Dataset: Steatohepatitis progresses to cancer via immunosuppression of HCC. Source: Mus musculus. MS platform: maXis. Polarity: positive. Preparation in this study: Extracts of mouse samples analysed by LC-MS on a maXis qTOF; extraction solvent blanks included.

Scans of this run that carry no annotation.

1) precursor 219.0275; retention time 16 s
m/z (Th)     rel. int.
=========================
129.0029     41
130.0054     27
143.0205     42
147.0134     234
148.0140     26
159.0142     33
161.0309     90
165.0239     31
173.0318     66
177.0245     77
178.0219     28
179.0247     20
202.1067     27
219.0274     999

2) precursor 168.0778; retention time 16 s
m/z (Th)     rel. int.
=========================
84.9617      36
95.0603      164
102.9707     41
124.0865     45
128.0220     71
142.0367     39
143.9996     48
144.0359     36
146.0305     196
148.0488     45
160.0492     100
162.0062     35
162.0459     77
168.0762     999

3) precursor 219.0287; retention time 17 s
m/z (Th)     rel. int.
=========================
119.0191     58
129.0040     201
143.0214     49
147.0143     640
148.0168     99
159.0136     100
161.0305     208
162.0298     44
165.0255     123
173.0295     146
177.0250     383
178.0267     103
195.0368     91
219.0315     999

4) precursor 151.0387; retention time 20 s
m/z (Th)     rel. int.
=========================
100.0253     35
104.0531     78
110.0094     77
118.0352     40
123.0144     45
128.0200     554
129.0208     67
133.0319     108
146.0303     999
147.0320     81

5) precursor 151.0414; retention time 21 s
m/z (Th)     rel. int.
=========================
82.0125      42
100.0239     57
104.0535     113
110.0090     60
118.0344     43
123.0161     42
128.0195     583
129.0207     47
133.0323     154
146.0305     999
147.0318     110
151.0445     102

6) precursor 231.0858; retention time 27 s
m/z (Th)     rel. int.
=========================
84.0803      414
86.0946      180
114.0677     414
116.0700     233
126.0945     189
137.0624     242
169.0564     180
173.0498     198
185.0602     242
196.0595     185
196.0974     202
213.0892     343
213.1247     176
231.0876     999

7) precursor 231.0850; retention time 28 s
m/z (Th)     rel. int.
=========================
86.0971      79
100.0770     88
105.0085     57
110.0950     55
116.0834     73
168.2192     55
170.0855     78
203.0583     58
213.1808     55
214.0678     58
214.1115     58
217.1018     66
223.1364     61
231.0872     999

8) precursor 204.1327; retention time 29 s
m/z (Th)     rel. int.
=========================
86.0969      68
112.0865     39
129.1114     37
138.0545     41
144.1062     33
158.0897     30
158.1220     209
159.0640     33
159.1128     51
177.0608     35
186.0790     51
193.0018     64
194.1267     38
204.1352     999

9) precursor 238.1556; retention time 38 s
m/z (Th)     rel. int.
=========================
86.1006      228
101.1085     185
112.0425     151
136.0651     211
140.0390     254
143.0583     172
146.0626     301
148.0735     172
159.0352     164
177.0511     168
183.1036     194
193.1021     181
221.1291     336
238.1560     999

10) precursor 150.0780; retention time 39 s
m/z (Th)     rel. int.
=========================
86.0882      173
86.9892      86
103.0527     90
114.0891     83
128.0200     255
130.9671     128
131.0492     188
131.0712     165
133.0011     109
133.0299     113
145.0438     244
146.0311     207
147.0332     86
150.0789     999

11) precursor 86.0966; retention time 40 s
m/z (Th)     rel. int.
=========================
86.0334      88
86.0962      999

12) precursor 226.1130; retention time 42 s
m/z (Th)     rel. int.
=========================
84.0792      703
96.0455      506
115.0511     534
115.0737     464
117.0612     478
136.0390     577
143.0845     549
148.0389     492
159.9681     563
163.0618     999
174.9832     478
180.0640     830
182.0973     577
209.1289     872

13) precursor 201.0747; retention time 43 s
m/z (Th)     rel. int.
=========================
86.0954      305
114.0576     190
118.0882     172
160.9651     162
168.0989     198
172.1022     169
173.1350     205
173.9825     144
176.9706     158
177.9260     155
183.0316     194
183.0863     147
195.9639     270
201.0763     999

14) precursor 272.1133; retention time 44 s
m/z (Th)     rel. int.
=========================
99.0568      120
114.0692     156
125.0616     96
127.0904     93
136.0774     123
144.0750     132
153.0683     169
178.1071     96
203.0602     156
225.0899     102
227.1217     105
249.0140     96
249.1657     117
272.1150     999

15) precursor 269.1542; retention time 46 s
m/z (Th)     rel. int.
=========================
84.0798      92
110.0699     59
136.0627     472
137.0525     56
137.0707     85
138.0220     98
140.0716     141
152.0569     999
153.0418     79
153.0641     82
197.0566     71
208.0748     59
252.0867     100
269.1518     521

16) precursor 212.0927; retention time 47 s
m/z (Th)     rel. int.
=========================
84.9592      330
125.0689     430
139.0891     240
143.9948     380
148.0537     205
149.0729     170
161.0137     175
162.0063     230
168.1167     170
175.0554     175
180.0340     175
194.0843     205
197.8610     205
212.0961     999

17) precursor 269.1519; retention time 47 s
m/z (Th)     rel. int.
=========================
84.0825      71
110.0734     75
127.0381     70
136.0619     448
137.0498     137
137.0636     91
140.0688     244
152.0567     999
153.0415     96
197.0583     75
224.1251     59
253.0376     65
253.1574     74
269.1496     692

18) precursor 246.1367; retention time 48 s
m/z (Th)     rel. int.
=========================
84.0794      172
129.1042     121
132.1019     145
141.1039     155
147.1146     131
157.0951     269
166.0867     195
171.1564     121
175.1230     138
187.1104     235
200.1298     296
229.0631     131
229.1248     333
246.1354     999

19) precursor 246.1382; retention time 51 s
m/z (Th)     rel. int.
=========================
114.0545     154
158.0817     200
171.1114     200
185.0459     161
187.1126     219
200.0931     169
200.1287     273
202.1345     154
212.1006     223
228.1128     173
229.1175     280
231.0794     161
232.0380     154
246.1354     999

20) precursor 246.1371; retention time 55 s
m/z (Th)     rel. int.
=========================
86.0904      688
109.0286     508
127.0500     540
129.1057     573
131.0335     508
151.0431     622
165.0528     508
169.0983     524
182.1203     524
201.1347     737
212.0895     720
228.0842     999
229.0652     573
229.1181     590

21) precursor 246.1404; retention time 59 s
m/z (Th)     rel. int.
=========================
87.0541      117
132.1039     208
138.0276     110
142.0881     104
158.9949     130
166.0855     136
197.1321     195
200.1045     172
200.1300     214
212.0936     217
229.1228     149
238.1236     123
238.1445     126
246.1413     999

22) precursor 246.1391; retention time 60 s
m/z (Th)     rel. int.
=========================
115.0546     126
129.1430     130
140.1164     166
141.1037     141
166.0871     296
171.1137     196
182.1255     126
183.1139     159
187.1175     237
200.1379     185
212.0895     130
224.1101     148
229.1128     215
246.1367     999

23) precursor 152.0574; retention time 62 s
m/z (Th)     rel. int.
=========================
81.0351      42
93.0700      46
106.0374     64
123.0429     54
124.9917     62
128.0162     30
135.0338     96
138.0538     48
139.0343     58
144.0323     62
146.0273     100
152.0555     999

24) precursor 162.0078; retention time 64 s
m/z (Th)     rel. int.
=========================
85.0113      449
100.0714     318
101.0594     405
115.1357     318
120.0833     695
122.0732     289
134.9944     999
138.9447     376
144.0661     738
145.0879     434
147.0067     449
148.0384     507
153.0099     391
157.0426     738

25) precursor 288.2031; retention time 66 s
m/z (Th)     rel. int.
=========================
97.0272      62
127.9923     59
152.0654     71
175.1211     123
177.0695     64
191.1008     56
195.0245     59
225.1746     56
229.1602     118
243.9351     59
264.0764     59
271.1798     72
280.1476     59
288.2031     999

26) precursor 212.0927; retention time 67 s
m/z (Th)     rel. int.
=========================
84.0463      201
84.9601      261
97.0654      180
102.0379     171
110.0405     150
124.0397     219
138.0629     223
149.0710     232
162.0057     223
167.0870     154
179.9076     180
190.0759     219
195.0805     240
212.0890     999

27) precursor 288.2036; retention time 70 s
m/z (Th)     rel. int.
=========================
112.0895     107
113.0655     55
118.0927     56
147.1193     53
175.1154     58
184.0995     78
212.1281     55
227.1022     74
229.1529     119
241.1395     71
251.0550     79
252.0463     101
271.1807     111
288.2028     999

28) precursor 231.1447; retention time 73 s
m/z (Th)     rel. int.
=========================
84.0462      90
114.0686     394
121.0764     90
126.0945     162
140.1456     82
152.1138     108
161.0158     98
170.0704     103
185.0734     103
186.1195     95
212.1059     155
213.1270     116
215.1053     88
231.1441     999

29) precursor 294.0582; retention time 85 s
m/z (Th)     rel. int.
=========================
84.0828      178
114.0670     999
127.0380     155
139.0407     128
147.1140     114
154.0481     125
166.0856     158
174.0698     311
206.1192     175
246.0583     269
248.0574     111
274.1092     125
275.1041     203
294.0598     766

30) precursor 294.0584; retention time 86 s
m/z (Th)     rel. int.
=========================
84.0823      91
114.0668     999
150.0606     128
153.1331     93
157.1356     112
157.9507     107
174.0686     115
182.0584     99
198.1300     91
206.1154     110
246.0478     152
277.1977     120
292.1500     120
294.0566     556

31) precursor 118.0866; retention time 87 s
m/z (Th)     rel. int.
=========================
98.9761      61
118.0871     999

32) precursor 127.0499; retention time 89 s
m/z (Th)     rel. int.
=========================
83.0469      61
84.0804      81
84.9591      459
85.0651      61
99.0040      59
102.9685     237
103.9747     66
117.0171     78
120.9749     105
121.9897     83
124.0356     71
127.0481     999

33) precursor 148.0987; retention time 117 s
m/z (Th)     rel. int.
=========================
78.0400      23
98.0351      65
106.0694     27
113.0588     269
114.0637     78
124.0128     23
126.0670     50
126.0998     27
127.0750     49
130.0888     32
138.1001     28
140.0832     333
141.0868     61
148.0984     999

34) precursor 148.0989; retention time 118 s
m/z (Th)     rel. int.
=========================
84.0434      21
112.0895     56
113.0588     238
114.0678     36
117.0820     21
122.0596     23
126.0668     75
126.1235     21
129.0720     21
131.0892     20
139.1007     25
140.0830     309
141.0843     28
148.0985     999

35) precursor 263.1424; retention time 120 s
m/z (Th)     rel. int.
=========================
86.0973      640
87.0987      100
93.0715      109
114.0662     176
134.0575     114
150.0597     100
189.0723     192
200.0735     107
201.1178     107
202.0863     102
209.1199     130
221.1283     135
245.1086     123
263.1402     999

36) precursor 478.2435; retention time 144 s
m/z (Th)     rel. int.
=========================
128.0505     31
146.0611     601
147.0636     38
174.0560     140
192.0665     999
193.0695     60
269.1760     188

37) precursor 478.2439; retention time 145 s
m/z (Th)     rel. int.
=========================
128.0489     34
146.0608     904
147.0631     67
174.0558     243
175.0586     39
192.0661     999
193.0694     123
269.1757     50

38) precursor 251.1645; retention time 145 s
m/z (Th)     rel. int.
=========================
84.0814      104
107.0508     142
107.0893     86
112.1115     108
149.0957     86
175.1135     85
177.1261     101
205.1602     104
206.0992     76
221.1091     95
233.1553     159
234.1219     95
234.1495     140
251.1637     999

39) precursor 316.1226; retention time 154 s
m/z (Th)     rel. int.
=========================
86.0974      137
114.0658     85
135.0963     91
143.1071     126
148.0763     115
149.0622     180
161.0599     130
192.1385     190
203.1402     88
234.1507     999
235.1507     297
297.1127     145
314.1883     385
316.1209     327

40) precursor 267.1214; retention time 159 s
m/z (Th)     rel. int.
=========================
129.1030     28
146.0610     31
147.0493     25
152.0601     40
156.0780     29
203.1046     31
203.1219     29
208.0918     30
239.1386     24
248.1551     29
249.0721     28
249.1298     27
258.1107     26
267.1213     999

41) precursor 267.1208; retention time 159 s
m/z (Th)     rel. int.
=========================
86.0976      84
97.0678      31
121.0650     57
129.0595     29
147.0473     43
163.1091     52
168.0802     40
208.0998     37
221.1269     38
225.0724     50
248.1241     36
251.1024     35
253.0480     31
267.1197     999

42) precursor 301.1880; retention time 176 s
m/z (Th)     rel. int.
=========================
84.0788      171
120.0810     195
132.0806     142
154.1228     318
180.1006     142
198.1478     264
215.1368     206
221.1470     149
223.1439     739
241.1538     999
281.1428     142
283.2048     369
299.0920     162
299.1909     142

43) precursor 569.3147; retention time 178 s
m/z (Th)     rel. int.
=========================
114.0585     29
120.0798     38
137.0603     30
201.0658     25
229.1568     31
245.1166     47
326.1619     27
419.1890     26
422.1964     29
434.1132     24
458.1367     25
566.2522     40
567.3054     32
569.3149     999

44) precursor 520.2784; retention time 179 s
m/z (Th)     rel. int.
=========================
86.1007      86
120.0807     170
156.0766     143
201.1263     94
206.1188     624
207.1195     135
220.1322     152
229.1546     77
425.2416     457
426.2491     100
517.2750     77
518.2177     78
518.3094     93
520.2793     999

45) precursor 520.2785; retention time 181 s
m/z (Th)     rel. int.
=========================
114.0666     130
123.0423     133
157.1024     109
206.1178     686
207.1225     113
425.2441     291
511.2427     135
512.7244     132
517.2325     180
518.2115     139
518.2564     139
518.2826     144
518.2977     151
520.2770     999

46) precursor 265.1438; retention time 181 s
m/z (Th)     rel. int.
=========================
84.0806      134
130.0701     115
175.0746     186
178.0899     106
181.1100     106
182.0920     166
185.1019     104
189.0962     126
201.1271     199
207.0989     120
212.0817     109
246.0790     161
253.0527     120
265.1455     999

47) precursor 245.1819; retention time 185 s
m/z (Th)     rel. int.
=========================
83.0833      92
86.0964      999
125.0625     108
130.0534     52
131.0889     63
153.0958     59
163.1478     216
191.1457     120
199.1855     70
200.0790     70
203.1411     54
209.1523     406
227.1285     53
227.1659     245

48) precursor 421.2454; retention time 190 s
m/z (Th)     rel. int.
=========================
86.0951      407
98.0594      212
155.0822     514
185.1663     611
230.1418     201
252.1367     370
279.1360     999
280.1426     442
295.1167     177
323.2087     461
351.1987     522
419.1719     182
419.1990     182
419.2744     244

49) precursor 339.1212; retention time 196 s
m/z (Th)     rel. int.
=========================
143.0849     204
160.0399     213
161.0942     167
166.0897     176
182.1083     167
225.1064     235
292.1245     182
304.1530     192
312.1077     173
319.1520     356
319.1835     198
337.1142     182
337.1707     451
339.1227     999

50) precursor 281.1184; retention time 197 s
m/z (Th)     rel. int.
=========================
86.0983      137
107.0502     123
143.0671     68
146.0591     100
149.0967     110
151.1128     77
159.1156     74
161.0604     81
189.0906     87
221.1209     97
263.1028     120
279.1698     72
279.2101     89
281.1185     999

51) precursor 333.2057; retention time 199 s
m/z (Th)     rel. int.
=========================
123.0462     826
124.0467     469
133.0655     709
143.0848     487
171.1195     592
271.1763     530
281.1139     506
313.1043     444
331.1169     999
331.1622     759
331.2135     438
331.6776     456
331.7008     432
333.2099     789

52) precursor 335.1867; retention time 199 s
m/z (Th)     rel. int.
=========================
106.0631     679
114.0519     648
125.0699     641
126.0550     572
131.0865     587
135.1171     755
157.1050     809
160.0414     595
161.0891     732
163.1059     702
281.1128     671
287.1999     999
333.1841     580
333.2139     854

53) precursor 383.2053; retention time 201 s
m/z (Th)     rel. int.
=========================
160.0460     278
181.0985     414
187.1569     265
189.0970     282
259.1313     444
261.1120     278
321.1594     303
347.1942     623
350.1508     260
364.1270     260
365.1994     307
381.1293     273
381.1901     999
383.2069     960

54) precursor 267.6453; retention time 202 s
m/z (Th)     rel. int.
=========================
110.0745     999
156.0781     791
189.0539     654
198.1168     285
203.0736     565
221.1572     375
243.0830     250
247.1155     375
250.1041     250
250.1413     268
252.1657     333
259.1463     291
266.0892     274
266.1423     392

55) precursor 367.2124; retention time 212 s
m/z (Th)     rel. int.
=========================
114.0380     170
169.1002     139
180.1126     128
200.0719     141
285.1831     292
301.1818     122
303.1924     185
319.1962     117
327.1942     117
349.1992     290
351.2251     138
365.1611     243
365.1974     674
367.2141     999

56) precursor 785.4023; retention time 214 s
m/z (Th)     rel. int.
=========================
132.0854     311
213.1250     197
260.1430     73
284.1402     95
288.1410     191
387.2090     306
399.2007     101
530.3016     86
545.2906     143
573.2847     253
574.2997     105
575.2858     74
783.4138     82
785.3996     999

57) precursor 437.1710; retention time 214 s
m/z (Th)     rel. int.
=========================
114.0649     471
128.0684     235
160.0421     564
160.0717     240
161.0932     357
163.1096     260
201.0723     260
263.0872     276
274.1292     288
378.0911     463
420.1424     414
435.1946     398
435.2597     772
437.1657     999

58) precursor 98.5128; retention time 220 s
m/z (Th)     rel. int.
=========================
87.0020      912
88.0238      348
96.0099      999

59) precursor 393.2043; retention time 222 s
m/z (Th)     rel. int.
=========================
130.0644     335
132.0849     999
159.0922     298
159.1178     140
213.1237     620
271.0919     160
273.1475     238
287.1441     193
288.1375     256
321.6701     212
322.1744     175
355.1186     207
377.1961     158
387.2072     352

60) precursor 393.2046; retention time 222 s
m/z (Th)     rel. int.
=========================
116.0722     235
130.0638     120
132.0843     999
213.1244     828
273.1493     121
287.1446     201
288.1377     282
313.1110     236
321.6771     602
322.1780     348
355.1179     218
387.2071     444
391.2037     286
391.2534     151

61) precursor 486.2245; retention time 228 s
m/z (Th)     rel. int.
=========================
133.0631     98
138.0915     217
150.0577     97
160.0431     101
163.1105     107
189.1288     152
229.1554     103
345.1520     250
349.1390     758
350.1425     178
469.2966     106
484.2511     174
484.3023     999
486.2267     384

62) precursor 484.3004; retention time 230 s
m/z (Th)     rel. int.
=========================
97.1035      79
116.0692     73
131.0842     64
156.0764     140
158.1201     111
159.0832     83
161.0946     151
289.2165     69
345.1503     70
349.1407     190
482.2187     86
482.2573     121
482.2845     112
484.3014     999

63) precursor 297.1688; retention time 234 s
m/z (Th)     rel. int.
=========================
84.0801      193
141.0674     193
169.0928     214
210.1866     308
233.1549     222
251.1059     189
252.2092     218
277.2214     181
278.1860     280
280.2002     251
283.1616     292
295.1691     395
295.2164     193
297.1695     999

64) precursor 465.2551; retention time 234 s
m/z (Th)     rel. int.
=========================
110.0725     460
156.0784     840
157.1013     575
160.0453     601
165.0922     592
170.0553     513
185.0762     592
201.0602     504
205.0880     583
279.2037     539
448.2943     504
449.2693     469
463.1816     831
463.2705     999

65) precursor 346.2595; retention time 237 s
m/z (Th)     rel. int.
=========================
109.1037     136
114.0559     160
163.1045     222
196.1308     230
203.1290     139
235.1732     136
255.1117     131
291.2000     188
293.2098     263
303.1366     152
311.2180     186
327.1696     139
344.2340     135
346.2577     999

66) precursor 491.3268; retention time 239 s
m/z (Th)     rel. int.
=========================
120.0826     437
156.0831     608
184.0749     999
250.0859     447
261.1591     372
279.1698     743
333.2135     487
391.2987     382
437.3163     366
455.3105     557
473.3018     487
488.3158     402
489.2649     507
489.3192     758

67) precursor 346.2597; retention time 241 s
m/z (Th)     rel. int.
=========================
114.0383     85
131.0892     79
143.0871     96
160.0508     90
160.1347     103
171.1151     96
178.1286     88
215.0807     79
225.1624     81
245.1213     108
257.1185     102
301.1387     85
319.1631     85
346.2565     999

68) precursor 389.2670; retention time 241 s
m/z (Th)     rel. int.
=========================
106.0654     502
114.0361     532
114.0560     668
161.0944     520
163.1059     491
201.0563     668
258.0912     497
353.2435     816
361.1538     508
371.2571     804
387.1454     999
387.1825     839
387.2590     508
389.2650     739

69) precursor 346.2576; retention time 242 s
m/z (Th)     rel. int.
=========================
109.1018     119
110.0740     83
126.0559     83
147.0694     83
163.1045     83
211.1321     87
257.1300     228
291.1942     125
293.2150     148
303.1302     139
312.2279     84
331.1584     95
344.1922     95
346.2561     999

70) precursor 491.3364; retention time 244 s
m/z (Th)     rel. int.
=========================
133.1015     616
135.1179     691
160.0424     715
169.1027     651
173.1294     633
184.0735     831
199.1508     988
455.3128     889
472.2448     610
472.3119     674
473.3247     999
488.2661     604
488.3352     639
489.3275     750

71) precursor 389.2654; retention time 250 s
m/z (Th)     rel. int.
=========================
84.0805      479
104.0718     999
114.0513     541
139.1122     472
157.1027     541
160.0458     506
161.0928     896
187.1462     465
335.2309     459
351.2610     472
353.2474     506
355.2506     513
371.2497     513
387.1822     985

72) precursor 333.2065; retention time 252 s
m/z (Th)     rel. int.
=========================
114.0378     344
121.0638     420
123.0479     999
147.0881     350
149.0654     496
150.0679     375
163.1095     541
176.1093     356
249.1598     464
299.2111     350
301.6745     394
302.1686     484
311.1569     407
315.1954     382

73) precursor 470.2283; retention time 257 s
m/z (Th)     rel. int.
=========================
160.0380     80
173.0926     93
175.1216     85
317.1481     102
318.1543     77
345.1444     999
346.1465     127
451.2790     99
467.2300     88
467.2657     97
467.3298     66
468.2374     74
468.2783     184
470.2304     673

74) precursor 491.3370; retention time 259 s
m/z (Th)     rel. int.
=========================
146.1024     503
147.1125     465
156.0801     534
159.1210     604
187.1473     770
366.1242     458
427.3286     929
437.3081     706
453.3035     503
473.2712     458
473.3198     999
474.3352     465
489.2952     757
489.3216     649

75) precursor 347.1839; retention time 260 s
m/z (Th)     rel. int.
=========================
123.0811     426
161.0556     457
161.0858     411
201.0910     751
209.1344     434
229.1125     650
237.1654     542
283.1676     511
285.1878     434
309.2438     441
311.2052     480
330.1758     642
331.1913     999
345.1773     534

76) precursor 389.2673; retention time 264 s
m/z (Th)     rel. int.
=========================
118.1239     853
159.1187     585
163.1093     751
169.1012     477
263.1351     471
351.2264     471
353.2425     675
354.2498     465
359.1338     490
371.2598     815
372.2649     999
387.1829     694
387.2314     509
387.2604     471

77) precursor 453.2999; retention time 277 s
m/z (Th)     rel. int.
=========================
107.0860     448
117.0712     519
144.1043     999
157.1034     428
160.0428     766
161.0928     798
161.1333     558
187.1477     564
355.2657     532
435.2287     415
450.3006     415
451.2326     610
451.2738     707
451.3564     467

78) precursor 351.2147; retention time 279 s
m/z (Th)     rel. int.
=========================
118.0655     164
120.0842     160
121.1010     125
131.0861     123
157.1042     128
159.1176     125
160.0383     132
179.0217     106
211.1500     119
333.2028     231
335.1492     160
335.2239     158
349.2031     184
351.2116     999

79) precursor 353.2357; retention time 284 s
m/z (Th)     rel. int.
=========================
147.1177     276
156.0756     191
161.0924     198
183.1131     170
189.1272     167
191.0745     188
227.1519     177
243.0968     177
282.1132     177
287.2034     188
308.1505     164
324.1705     249
337.2460     198
351.2127     999

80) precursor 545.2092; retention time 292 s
m/z (Th)     rel. int.
=========================
184.0757     220
355.2639     316
373.2802     288
374.2756     143
411.2211     238
412.2321     228
429.2321     210
429.2980     161
445.1951     151
447.2455     240
527.1945     175
542.3547     207
543.1971     179
545.2065     999

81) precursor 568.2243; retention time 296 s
m/z (Th)     rel. int.
=========================
355.2596     52
393.2092     122
411.2189     432
412.2232     84
429.2296     262
430.2258     55
447.2374     242
448.2387     79
465.2528     185
509.1859     53
527.1979     398
528.1965     96
545.2073     999
546.2108     222

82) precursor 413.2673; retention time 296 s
m/z (Th)     rel. int.
=========================
117.0782     69
163.1068     154
179.1046     76
184.0819     69
185.0919     67
200.1065     83
205.1240     78
293.1865     69
302.1438     124
387.2088     83
395.2558     88
411.1710     74
411.3024     111
413.2652     999

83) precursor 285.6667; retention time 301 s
m/z (Th)     rel. int.
=========================
142.0488     84
215.1218     404
224.1249     999
233.1306     481
242.1359     233
251.1416     409
260.1483     972
263.1586     68
271.1252     97
272.1571     437
273.1641     75
274.1569     77
283.1577     173
284.1655     68

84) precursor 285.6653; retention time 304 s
m/z (Th)     rel. int.
=========================
161.1303     124
200.1147     176
206.1080     129
215.1185     197
224.1255     862
233.1321     792
242.1360     466
251.0876     127
251.1405     456
260.1465     999
269.1510     174
272.1549     637
274.1565     184
283.1641     342

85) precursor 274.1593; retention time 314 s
m/z (Th)     rel. int.
=========================
85.0633      204
131.0837     234
135.1142     293
147.1172     187
181.1253     370
191.1102     204
192.1102     187
224.1286     344
227.1312     370
232.1241     191
233.1303     999
242.1379     187
255.1597     221
256.1553     213

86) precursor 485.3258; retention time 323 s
m/z (Th)     rel. int.
=========================
109.1032     477
111.0807     379
119.0873     408
145.1017     391
149.1360     506
157.1087     363
187.1492     371
191.1816     591
441.3402     375
467.2362     379
467.3212     404
469.2915     477
483.2961     632
485.3217     999

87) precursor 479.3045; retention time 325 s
m/z (Th)     rel. int.
=========================
161.0985     246
174.1359     268
177.1712     211
237.1581     195
251.1844     259
269.1889     428
287.1997     463
441.2213     220
441.3346     227
460.3085     211
463.3182     195
476.3440     243
477.3375     294
479.3001     999

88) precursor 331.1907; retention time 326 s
m/z (Th)     rel. int.
=========================
120.0823     139
156.0974     163
160.0430     145
193.0960     148
203.1059     228
267.1670     205
276.2105     145
285.1837     157
293.2142     205
300.1685     160
301.1615     145
329.1749     160
329.2258     145
331.1891     999

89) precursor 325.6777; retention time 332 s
m/z (Th)     rel. int.
=========================
150.1006     204
163.1048     200
202.1490     176
229.1165     264
257.1293     216
273.1283     172
273.1563     200
303.1649     480
311.6658     927
312.1682     480
314.1710     616
314.6687     232
323.1726     999
323.6736     172

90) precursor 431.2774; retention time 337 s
m/z (Th)     rel. int.
=========================
117.0708     61
137.0444     85
145.1039     110
319.1100     67
355.2522     79
367.2247     74
389.2636     93
410.7417     62
411.3186     75
413.3117     67
420.2607     70
429.2527     106
429.2936     121
431.2737     999

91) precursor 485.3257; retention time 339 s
m/z (Th)     rel. int.
=========================
133.0997     617
135.1172     500
145.1009     578
147.1192     872
161.1342     593
187.1480     529
201.1649     524
393.3124     543
421.3090     534
467.3143     999
469.2928     504
471.3276     500
483.2546     548
485.3193     916
